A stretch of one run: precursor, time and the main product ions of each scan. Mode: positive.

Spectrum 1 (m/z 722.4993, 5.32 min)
|m/e|Rel. Int.|
|:---|:---|
|239.240|7|
|282.283|8|
|313.276|14|
|352.155|8|
|467.372|30|
|547.471|100|
|548.476|44|
|549.484|24|
|563.467|11|
|576.505|8|
|577.517|29|
|578.523|41|
|579.522|19|
|719.473|7|

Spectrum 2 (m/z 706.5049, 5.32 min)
|m/e|Rel. Int.|
|:---|:---|
|278.253|4|
|309.241|5|
|313.275|3|
|547.469|100|
|548.472|37|
|549.478|9|
|563.496|16|
|564.496|7|
|565.508|3|
|703.487|12|
|704.493|7|

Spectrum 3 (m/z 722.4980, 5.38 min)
|m/e|Rel. Int.|
|:---|:---|
|313.272|13|
|352.151|6|
|467.372|32|
|468.377|8|
|547.470|100|
|548.473|39|
|549.482|18|
|563.465|7|
|564.465|5|
|576.504|8|
|577.514|30|
|578.520|48|
|579.523|13|
|581.476|6|

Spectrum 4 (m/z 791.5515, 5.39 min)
|m/e|Rel. Int.|
|:---|:---|
|549.490|7|
|788.485|5|
|789.486|15|
|789.994|8|
|791.547|100|

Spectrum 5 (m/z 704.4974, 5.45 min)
|m/e|Rel. Int.|
|:---|:---|
|313.276|11|
|325.237|9|
|547.469|34|
|561.484|17|
|562.487|8|
|563.483|77|
|564.474|47|
|565.496|8|
|701.419|23|
|701.941|17|
|704.496|100|

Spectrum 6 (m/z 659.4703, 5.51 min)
|m/e|Rel. Int.|
|:---|:---|
|656.908|3|
|657.376|9|
|659.468|100|

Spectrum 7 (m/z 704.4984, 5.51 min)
|m/e|Rel. Int.|
|:---|:---|
|313.274|22|
|547.468|34|
|561.489|23|
|563.483|100|
|564.485|48|
|565.496|12|
|701.439|26|
|701.935|22|
|702.423|17|
|704.497|86|

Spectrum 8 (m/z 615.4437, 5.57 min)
|m/e|Rel. Int.|
|:---|:---|
|613.344|16|
|615.441|100|

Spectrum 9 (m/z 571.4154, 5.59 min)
|m/e|Rel. Int.|
|:---|:---|
|569.315|11|
|569.846|3|
|571.417|100|

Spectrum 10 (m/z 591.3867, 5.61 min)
|m/e|Rel. Int.|
|:---|:---|
|311.297|3|
|479.264|11|
|480.268|3|
|591.385|100|

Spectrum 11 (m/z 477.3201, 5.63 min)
|m/e|Rel. Int.|
|:---|:---|
|365.193|17|
|366.197|4|
|477.316|100|

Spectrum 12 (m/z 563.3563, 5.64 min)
|m/e|Rel. Int.|
|:---|:---|
|179.074|5|
|197.086|13|
|448.266|8|
|449.264|6|
|451.222|9|
|500.367|13|
|501.372|5|
|503.335|6|
|560.390|81|
|561.393|37|
|563.352|100|

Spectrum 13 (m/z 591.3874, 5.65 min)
|m/e|Rel. Int.|
|:---|:---|
|367.132|2|
|479.258|12|
|591.385|100|

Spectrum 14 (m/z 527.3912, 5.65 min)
|m/e|Rel. Int.|
|:---|:---|
|266.286|3|
|525.287|20|
|527.389|100|

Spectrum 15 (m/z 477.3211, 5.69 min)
|m/e|Rel. Int.|
|:---|:---|
|153.060|3|
|171.068|5|
|172.074|1|
|305.174|4|
|365.195|17|
|366.197|4|
|417.297|6|
|418.296|2|
|477.317|100|

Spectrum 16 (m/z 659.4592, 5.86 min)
|m/e|Rel. Int.|
|:---|:---|
|246.152|8|
|274.148|7|
|292.156|25|
|426.261|11|
|486.280|15|
|519.433|16|
|538.384|9|
|546.306|7|
|577.463|9|
|598.401|15|
|599.429|10|
|657.381|48|
|657.919|7|
|659.456|100|

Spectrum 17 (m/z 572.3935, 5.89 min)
|m/e|Rel. Int.|
|:---|:---|
|202.127|3|
|248.132|6|
|266.141|6|
|288.127|3|
|348.138|2|
|400.245|9|
|401.250|3|
|460.267|11|
|461.278|3|
|512.367|14|
|513.370|3|
|569.314|13|
|570.320|6|
|572.394|100|

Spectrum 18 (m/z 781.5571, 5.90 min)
|m/e|Rel. Int.|
|:---|:---|
|301.144|9|
|391.283|62|
|392.286|17|
|393.288|3|
|413.266|100|
|414.268|24|
|415.274|2|

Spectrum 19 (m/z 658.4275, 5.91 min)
|m/e|Rel. Int.|
|:---|:---|
|228.143|6|
|246.151|8|
|274.147|7|
|292.157|7|
|314.139|3|
|374.163|3|
|426.261|5|
|486.283|6|
|487.288|3|
|538.385|3|
|546.301|5|
|598.403|11|
|599.414|4|
|658.426|100|

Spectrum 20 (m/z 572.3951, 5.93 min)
|m/e|Rel. Int.|
|:---|:---|
|202.126|2|
|230.122|1|
|248.131|6|
|266.141|5|
|288.122|3|
|348.144|2|
|400.245|10|
|460.266|13|
|461.273|3|
|512.369|11|
|513.373|3|
|569.320|5|
|570.327|2|
|572.393|100|

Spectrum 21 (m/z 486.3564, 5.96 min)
|m/e|Rel. Int.|
|:---|:---|
|262.106|2|
|374.231|32|
|375.237|6|
|483.363|19|
|484.362|11|
|486.354|100|

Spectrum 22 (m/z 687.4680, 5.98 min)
|m/e|Rel. Int.|
|:---|:---|
|280.265|4|
|549.486|100|
|550.488|15|
|685.424|4|
|687.464|19|

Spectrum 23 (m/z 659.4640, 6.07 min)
|m/e|Rel. Int.|
|:---|:---|
|269.157|6|
|333.141|5|
|335.276|5|
|381.273|4|
|465.335|5|
|547.330|5|
|577.449|5|
|599.433|9|
|600.438|5|
|657.377|25|
|657.921|6|
|659.460|100|

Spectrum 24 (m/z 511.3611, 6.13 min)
|m/e|Rel. Int.|
|:---|:---|
|508.268|7|
|509.254|12|
|511.359|100|

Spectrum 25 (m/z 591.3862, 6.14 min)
|m/e|Rel. Int.|
|:---|:---|
|419.247|4|
|479.256|10|
|587.419|4|
|588.405|6|
|589.410|7|
|591.386|100|

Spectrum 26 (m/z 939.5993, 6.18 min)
|m/e|Rel. Int.|
|:---|:---|
|219.178|1|
|301.184|1|
|527.293|1|
|631.398|1|
|639.424|1|
|661.406|2|
|662.412|1|
|935.629|1|
|936.627|1|
|937.612|1|
|939.598|100|

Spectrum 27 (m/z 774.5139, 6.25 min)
|m/e|Rel. Int.|
|:---|:---|
|260.169|9|
|288.164|10|
|306.178|9|
|311.296|6|
|334.166|6|
|381.336|5|
|542.348|6|
|602.364|7|
|654.473|6|
|712.471|5|
|714.493|14|
|715.492|6|
|772.497|14|
|774.511|100|

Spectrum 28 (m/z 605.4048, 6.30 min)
|m/e|Rel. Int.|
|:---|:---|
|207.068|2|
|225.080|6|
|321.131|2|
|381.156|1|
|433.257|7|
|434.263|1|
|490.317|1|
|493.276|8|
|494.276|2|
|545.381|11|
|546.384|4|
|602.442|5|
|603.440|2|
|605.403|100|

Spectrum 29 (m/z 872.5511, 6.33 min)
|m/e|Rel. Int.|
|:---|:---|
|298.182|9|
|311.297|7|
|326.172|7|
|344.189|15|
|354.171|10|
|372.183|10|
|390.199|12|
|605.397|7|
|701.393|11|
|752.502|9|
|753.520|7|
|812.526|15|
|813.535|23|
|872.552|100|

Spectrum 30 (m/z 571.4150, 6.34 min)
|m/e|Rel. Int.|
|:---|:---|
|569.316|67|
|571.417|100|

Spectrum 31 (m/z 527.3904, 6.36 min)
|m/e|Rel. Int.|
|:---|:---|
|264.269|5|
|266.285|8|
|525.287|100|
|527.394|85|

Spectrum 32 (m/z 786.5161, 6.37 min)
|m/e|Rel. Int.|
|:---|:---|
|254.161|3|
|272.169|3|
|282.151|4|
|300.160|7|
|318.171|7|
|328.156|5|
|346.165|12|
|364.176|3|
|554.341|6|
|614.364|6|
|666.464|4|
|726.494|16|
|727.510|7|
|786.514|100|

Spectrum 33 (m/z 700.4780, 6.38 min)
|m/e|Rel. Int.|
|:---|:---|
|228.141|2|
|246.153|4|
|256.137|3|
|274.147|5|
|292.156|2|
|302.142|3|
|320.153|12|
|416.204|8|
|528.326|13|
|529.330|6|
|588.349|7|
|640.455|11|
|641.460|5|
|700.476|100|

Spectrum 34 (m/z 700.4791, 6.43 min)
|m/e|Rel. Int.|
|:---|:---|
|256.136|4|
|274.151|5|
|302.135|2|
|320.151|7|
|416.205|5|
|417.203|2|
|476.222|2|
|528.330|11|
|529.330|4|
|588.351|8|
|589.369|2|
|640.455|10|
|641.464|5|
|700.477|100|

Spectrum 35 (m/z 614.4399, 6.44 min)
|m/e|Rel. Int.|
|:---|:---|
|372.185|2|
|390.192|6|
|391.196|2|
|502.315|20|
|503.315|7|
|614.437|100|

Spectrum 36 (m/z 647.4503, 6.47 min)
|m/e|Rel. Int.|
|:---|:---|
|405.188|2|
|423.203|3|
|517.316|3|
|535.323|9|
|536.325|4|
|643.435|4|
|644.445|4|
|645.429|2|
|647.450|100|

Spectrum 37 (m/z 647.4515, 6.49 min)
|m/e|Rel. Int.|
|:---|:---|
|405.193|3|
|423.204|5|
|497.279|3|
|517.308|3|
|535.326|11|
|536.325|5|
|643.451|3|
|644.453|5|
|645.439|6|
|647.450|100|

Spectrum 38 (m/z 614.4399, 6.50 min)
|m/e|Rel. Int.|
|:---|:---|
|502.316|22|
|503.326|12|
|573.315|10|
|614.438|100|

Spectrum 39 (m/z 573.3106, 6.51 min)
|m/e|Rel. Int.|
|:---|:---|
|570.317|6|
|571.416|100|
|573.314|24|

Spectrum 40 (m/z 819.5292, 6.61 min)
|m/e|Rel. Int.|
|:---|:---|
|259.099|7|
|277.110|14|
|283.122|6|
|287.098|9|
|305.105|9|
|323.117|18|
|362.161|7|
|644.412|8|
|756.545|8|
|759.505|11|
|760.518|6|
|816.563|31|
|817.565|24|
|819.529|100|

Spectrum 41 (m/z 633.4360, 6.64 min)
|m/e|Rel. Int.|
|:---|:---|
|521.314|18|
|523.326|21|
|630.429|14|
|631.445|56|
|633.438|100|

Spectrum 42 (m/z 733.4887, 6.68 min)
|m/e|Rel. Int.|
|:---|:---|
|235.103|3|
|251.095|4|
|279.089|14|
|297.101|5|
|449.214|6|
|561.342|11|
|562.343|4|
|618.402|5|
|621.365|4|
|673.464|11|
|674.471|7|
|730.522|12|
|731.506|17|
|733.489|100|

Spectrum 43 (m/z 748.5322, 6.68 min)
|m/e|Rel. Int.|
|:---|:---|
|228.093|5|
|312.220|6|
|576.396|9|
|666.531|6|
|688.515|24|
|689.516|8|
|745.488|6|
|746.505|6|
|748.530|100|

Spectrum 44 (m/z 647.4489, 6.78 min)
|m/e|Rel. Int.|
|:---|:---|
|423.196|3|
|477.310|3|
|497.272|2|
|535.322|13|
|536.323|3|
|537.338|4|
|643.435|2|
|644.438|3|
|647.448|100|

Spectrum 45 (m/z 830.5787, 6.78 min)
|m/e|Rel. Int.|
|:---|:---|
|242.157|7|
|288.165|7|
|295.125|7|
|334.172|9|
|335.164|6|
|486.276|12|
|553.385|9|
|658.425|12|
|718.455|7|
|770.561|13|
|771.549|6|
|826.574|9|
|828.554|27|
|830.573|100|

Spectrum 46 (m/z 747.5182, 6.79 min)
|m/e|Rel. Int.|
|:---|:---|
|205.091|15|
|233.086|13|
|251.094|67|
|269.107|39|
|403.209|14|
|460.260|14|
|463.229|14|
|575.354|37|
|576.352|13|
|635.372|19|
|687.476|44|
|688.495|21|
|744.534|100|
|745.539|67|

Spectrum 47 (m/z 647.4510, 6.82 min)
|m/e|Rel. Int.|
|:---|:---|
|423.197|6|
|497.280|8|
|535.322|19|
|536.331|5|
|537.331|4|
|589.446|11|
|643.441|3|
|644.439|7|
|645.440|7|
|647.449|100|

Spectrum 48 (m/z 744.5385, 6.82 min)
|m/e|Rel. Int.|
|:---|:---|
|205.091|6|
|251.094|29|
|269.105|19|
|308.153|8|
|515.336|8|
|572.389|11|
|573.395|11|
|575.351|15|
|632.407|7|
|684.513|14|
|685.517|8|
|687.483|19|
|742.520|29|
|744.536|100|

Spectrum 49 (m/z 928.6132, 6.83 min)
|m/e|Rel. Int.|
|:---|:---|
|326.175|16|
|344.190|9|
|372.178|20|
|373.183|7|
|390.188|10|
|647.444|5|
|757.473|6|
|809.594|6|
|868.597|18|
|869.605|17|
|870.623|8|
|871.614|6|
|924.609|10|
|928.608|100|

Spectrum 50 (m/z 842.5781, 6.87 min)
|m/e|Rel. Int.|
|:---|:---|
|272.169|4|
|282.151|5|
|300.163|10|
|318.172|9|
|328.156|4|
|346.166|17|
|498.284|5|
|558.302|4|
|610.406|4|
|670.428|8|
|722.529|5|
|782.553|9|
|783.558|5|
|842.575|100|

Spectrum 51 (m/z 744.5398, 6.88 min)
|m/e|Rel. Int.|
|:---|:---|
|205.085|6|
|251.096|24|
|311.297|5|
|460.266|7|
|461.269|6|
|572.394|9|
|573.406|5|
|575.347|8|
|632.412|7|
|633.416|5|
|684.510|9|
|687.490|7|
|742.527|16|
|744.537|100|

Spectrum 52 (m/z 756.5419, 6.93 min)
|m/e|Rel. Int.|
|:---|:---|
|256.138|4|
|274.150|6|
|292.155|4|
|302.140|2|
|320.152|14|
|472.268|10|
|473.266|3|
|584.395|10|
|585.397|6|
|644.414|5|
|696.518|6|
|697.517|3|
|698.526|2|
|756.540|100|

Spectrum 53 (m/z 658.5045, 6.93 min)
|m/e|Rel. Int.|
|:---|:---|
|179.076|8|
|225.081|28|
|265.072|9|
|377.195|17|
|435.253|8|
|489.320|44|
|546.385|18|
|549.342|16|
|601.445|32|
|602.443|7|
|656.483|8|
|658.505|100|

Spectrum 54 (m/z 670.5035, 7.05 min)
|m/e|Rel. Int.|
|:---|:---|
|316.119|2|
|334.129|3|
|428.242|3|
|446.250|14|
|447.257|3|
|558.376|16|
|559.381|5|
|560.370|2|
|670.501|100|

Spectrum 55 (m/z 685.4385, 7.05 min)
|m/e|Rel. Int.|
|:---|:---|
|685.431|100|

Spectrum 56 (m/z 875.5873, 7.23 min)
|m/e|Rel. Int.|
|:---|:---|
|259.102|11|
|277.114|10|
|305.109|16|
|323.118|19|
|362.161|6|
|700.480|7|
|703.444|10|
|812.605|7|
|813.617|6|
|815.571|10|
|816.572|7|
|872.629|30|
|873.630|24|
|875.593|100|

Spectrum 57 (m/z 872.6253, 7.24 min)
|m/e|Rel. Int.|
|:---|:---|
|259.104|17|
|277.113|32|
|287.097|18|
|305.107|24|
|323.119|37|
|362.164|15|
|643.415|12|
|703.444|13|
|812.608|21|
|813.616|12|
|815.572|26|
|816.577|13|
|870.611|34|
|872.628|100|

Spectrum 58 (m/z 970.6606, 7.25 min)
|m/e|Rel. Int.|
|:---|:---|
|354.181|8|
|372.182|7|
|418.196|17|
|738.500|6|
|798.521|9|
|910.650|12|
|911.650|6|
|912.651|6|
|966.661|7|
|967.647|14|
|968.662|7|
|970.667|100|

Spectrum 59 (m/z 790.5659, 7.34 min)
|m/e|Rel. Int.|
|:---|:---|
|261.077|6|
|279.091|20|
|297.102|4|
|505.272|11|
|565.299|5|
|617.405|19|
|618.409|7|
|677.425|13|
|678.432|5|
|729.530|17|
|730.534|7|
|786.593|11|
|787.593|13|
|790.556|100|

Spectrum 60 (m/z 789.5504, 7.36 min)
|m/e|Rel. Int.|
|:---|:---|
|235.104|4|
|261.080|4|
|279.091|11|
|297.105|4|
|505.283|6|
|617.406|9|
|618.409|3|
|677.429|7|
|678.439|4|
|729.533|11|
|730.536|5|
|786.591|12|
|787.599|7|
|789.555|100|

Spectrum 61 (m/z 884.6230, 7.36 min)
|m/e|Rel. Int.|
|:---|:---|
|328.160|13|
|374.165|13|
|600.359|11|
|712.484|15|
|713.503|5|
|772.505|6|
|824.612|18|
|825.620|7|
|880.607|9|
|884.626|100|

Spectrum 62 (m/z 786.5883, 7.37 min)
|m/e|Rel. Int.|
|:---|:---|
|207.106|9|
|235.108|10|
|261.083|8|
|279.094|36|
|297.105|27|
|505.280|27|
|562.332|21|
|565.301|15|
|617.409|41|
|674.461|26|
|677.428|33|
|729.531|48|
|784.578|21|
|786.591|100|

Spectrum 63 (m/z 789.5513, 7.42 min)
|m/e|Rel. Int.|
|:---|:---|
|251.098|3|
|279.092|17|
|280.100|3|
|297.105|7|
|505.282|7|
|506.284|4|
|617.413|10|
|618.414|5|
|677.431|4|
|729.536|14|
|730.539|5|
|786.593|9|
|787.599|5|
|789.561|100|

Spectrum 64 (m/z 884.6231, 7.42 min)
|m/e|Rel. Int.|
|:---|:---|
|302.188|6|
|328.163|5|
|374.166|12|
|600.356|5|
|629.411|5|
|712.482|8|
|713.496|5|
|772.493|3|
|824.611|13|
|825.619|7|
|826.616|6|
|880.605|6|
|884.633|100|

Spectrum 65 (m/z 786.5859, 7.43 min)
|m/e|Rel. Int.|
|:---|:---|
|233.087|19|
|261.083|25|
|279.094|93|
|297.103|52|
|505.281|26|
|617.410|60|
|618.423|18|
|674.472|27|
|677.436|30|
|729.535|84|
|782.511|14|
|783.565|14|
|784.575|40|
|786.593|100|

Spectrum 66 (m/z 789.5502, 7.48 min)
|m/e|Rel. Int.|
|:---|:---|
|233.087|5|
|251.097|4|
|261.084|6|
|279.093|23|
|280.093|4|
|297.103|8|
|505.280|5|
|617.407|8|
|618.415|4|
|677.428|5|
|729.540|7|
|730.537|5|
|786.581|4|
|789.555|100|

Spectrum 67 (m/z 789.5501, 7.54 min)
|m/e|Rel. Int.|
|:---|:---|
|207.109|6|
|233.085|7|
|261.082|5|
|279.089|18|
|297.101|13|
|505.278|9|
|617.399|6|
|678.444|7|
|729.530|8|
|730.535|5|
|785.559|10|
|786.055|14|
|786.564|7|
|789.551|100|

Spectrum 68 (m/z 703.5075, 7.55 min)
|m/e|Rel. Int.|
|:---|:---|
|479.261|5|
|591.387|14|
|592.393|5|
|703.509|100|

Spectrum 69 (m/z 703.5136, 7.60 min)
|m/e|Rel. Int.|
|:---|:---|
|349.125|1|
|367.138|1|
|461.252|1|
|479.264|8|
|480.264|2|
|591.389|15|
|592.393|7|
|593.389|1|
|701.474|1|
|703.513|100|

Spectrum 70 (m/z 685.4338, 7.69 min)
|m/e|Rel. Int.|
|:---|:---|
|685.445|100|

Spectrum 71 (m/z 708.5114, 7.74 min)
|m/e|Rel. Int.|
|:---|:---|
|327.080|6|
|383.140|17|
|439.204|49|
|495.269|100|
|496.269|42|
|551.328|49|
|552.340|19|
|553.347|9|
|607.392|77|
|608.394|36|
|609.401|6|
|663.455|62|
|664.455|38|
|665.469|7|

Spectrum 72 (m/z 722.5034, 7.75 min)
|m/e|Rel. Int.|
|:---|:---|
|383.143|13|
|439.209|30|
|440.211|13|
|495.269|73|
|496.273|23|
|551.328|41|
|552.335|18|
|607.393|58|
|608.400|18|
|663.456|43|
|664.457|18|
|685.440|100|
|686.439|33|
|719.481|10|

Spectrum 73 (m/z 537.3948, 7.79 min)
|m/e|Rel. Int.|
|:---|:---|
|537.396|100|

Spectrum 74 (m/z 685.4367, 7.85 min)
|m/e|Rel. Int.|
|:---|:---|
|537.405|100|

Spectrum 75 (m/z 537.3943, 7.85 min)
|m/e|Rel. Int.|
|:---|:---|
|537.285|9|
|537.405|100|

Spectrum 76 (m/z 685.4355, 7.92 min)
|m/e|Rel. Int.|
|:---|:---|
|685.448|100|

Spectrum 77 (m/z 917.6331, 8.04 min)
|m/e|Rel. Int.|
|:---|:---|
|287.097|8|
|305.103|6|
|333.099|10|
|351.115|10|
|391.284|5|
|633.369|7|
|745.491|8|
|805.516|5|
|857.625|16|
|858.618|6|
|914.640|20|
|915.137|10|
|915.657|10|
|917.642|100|

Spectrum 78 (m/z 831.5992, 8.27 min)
|m/e|Rel. Int.|
|:---|:---|
|607.348|14|
|719.470|18|
|720.479|10|
|831.598|100|

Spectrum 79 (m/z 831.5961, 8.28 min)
|m/e|Rel. Int.|
|:---|:---|
|607.354|8|
|608.343|4|
|719.474|21|
|720.480|10|
|721.484|6|
|831.600|100|

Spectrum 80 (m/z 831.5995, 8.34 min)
|m/e|Rel. Int.|
|:---|:---|
|607.353|10|
|719.475|26|
|720.483|9|
|721.488|5|
|831.606|100|

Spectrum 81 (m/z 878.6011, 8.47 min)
|m/e|Rel. Int.|
|:---|:---|
|311.298|5|
|878.599|100|

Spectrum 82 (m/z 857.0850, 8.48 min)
|m/e|Rel. Int.|
|:---|:---|
|311.299|5|
|853.595|6|
|857.087|100|

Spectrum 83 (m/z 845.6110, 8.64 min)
|m/e|Rel. Int.|
|:---|:---|
|279.092|11|
|297.109|4|
|561.348|6|
|621.363|3|
|673.473|10|
|674.483|5|
|730.531|4|
|733.496|8|
|734.509|6|
|785.601|10|
|786.594|7|
|842.658|10|
|843.667|9|
|845.623|100|

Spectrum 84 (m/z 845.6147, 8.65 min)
|m/e|Rel. Int.|
|:---|:---|
|207.112|4|
|235.105|3|
|279.093|8|
|297.099|4|
|561.339|6|
|673.472|12|
|674.476|6|
|733.488|7|
|734.513|4|
|785.594|11|
|786.600|5|
|842.643|14|
|843.651|7|
|845.617|100|

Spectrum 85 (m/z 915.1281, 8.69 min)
|m/e|Rel. Int.|
|:---|:---|
|311.302|7|
|845.622|6|
|912.622|7|
|912.946|13|
|913.620|6|
|915.133|100|

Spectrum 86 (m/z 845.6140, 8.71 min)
|m/e|Rel. Int.|
|:---|:---|
|235.095|4|
|279.090|11|
|297.101|8|
|561.340|6|
|562.335|4|
|673.463|9|
|674.469|3|
|733.490|9|
|734.491|5|
|785.591|10|
|786.604|5|
|842.646|12|
|843.645|7|
|845.613|100|

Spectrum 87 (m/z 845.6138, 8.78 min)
|m/e|Rel. Int.|
|:---|:---|
|235.106|3|
|279.094|16|
|297.101|10|
|561.351|12|
|621.365|4|
|673.473|18|
|674.478|6|
|733.501|10|
|734.504|5|
|785.602|18|
|786.597|9|
|842.655|10|
|843.655|6|
|845.623|100|

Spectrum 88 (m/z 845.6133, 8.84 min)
|m/e|Rel. Int.|
|:---|:---|
|233.089|21|
|251.100|10|
|261.087|10|
|279.096|100|
|280.102|11|
|297.107|26|
|561.350|24|
|673.482|44|
|674.487|22|
|733.504|27|
|785.608|59|
|786.615|21|
|787.610|10|
|842.619|12|

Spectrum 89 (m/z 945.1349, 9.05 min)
|m/e|Rel. Int.|
|:---|:---|
|283.273|4|
|833.606|3|
|834.614|4|
|941.682|5|
|942.667|4|
|945.143|100|

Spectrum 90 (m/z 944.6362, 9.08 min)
|m/e|Rel. Int.|
|:---|:---|
|311.303|90|
|833.614|71|
|940.685|74|
|941.700|67|
|941.996|100|
|942.326|71|

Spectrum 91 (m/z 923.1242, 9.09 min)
|m/e|Rel. Int.|
|:---|:---|
|311.305|100|

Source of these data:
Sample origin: Pseudomonas fluorescens
Acquired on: Bruker micrOTOF II
Study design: LC-MS/MS of a large collection of Pseudomonas fluorescens isolates from the wheat rhizosphere (UK). Each run is a different isolate; there is no treatment or control design.
Run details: method: Bruker micrOTOF II LC-MS/MS; setting: wheat rhizosphere
Data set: Large Pseudomonas UK Collection
